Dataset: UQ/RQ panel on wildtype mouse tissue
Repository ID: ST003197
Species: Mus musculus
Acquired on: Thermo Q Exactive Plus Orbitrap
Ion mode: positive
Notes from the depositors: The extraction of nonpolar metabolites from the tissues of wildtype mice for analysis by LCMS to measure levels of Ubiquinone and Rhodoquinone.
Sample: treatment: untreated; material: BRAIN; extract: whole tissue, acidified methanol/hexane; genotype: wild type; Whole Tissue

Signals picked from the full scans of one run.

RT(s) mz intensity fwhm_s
584 961.426 6.1e4 1
584 626.200 5.9e4 2
584 973.413 5.1e4 2
584 994.409 5.1e4 2
584 966.423 5.0e4 2
584 927.965 4.9e4 1
584 983.424 4.9e4 1
584 669.418 4.9e4 3
584 998.416 3.9e4 1
584 777.021 8.0e4 2
584 951.397 7.6e4 1
584 918.964 7.2e4 2
584 921.955 7.2e4 2
584 963.403 6.8e4 1
584 903.954 6.5e4 2
584 721.564 5.6e4 3
584 959.427 5.4e4 1
584 619.305 4.4e4 2
584 939.441 8.6e4 3
584 650.523 8.6e4 14
584 904.961 7.6e4 2
584 954.448 6.8e4 1
584 787.031 6.5e4 1
584 795.021 6.3e4 2
584 896.981 5.7e4 2
584 607.557 4.4e4 3
584 743.446 4.0e4 2
584 805.013 8.2e4 2
584 986.405 8.2e4 1
584 891.976 7.9e4 3
584 902.969 6.5e4 1
584 965.428 6.4e4 1
584 917.959 6.1e4 1
584 925.950 5.9e4 1
584 906.968 5.8e4 1
584 923.952 5.7e4 1
584 931.957 5.6e4 1
584 759.435 4.8e4 4
584 877.977 8.8e4 1
584 886.977 8.4e4 2
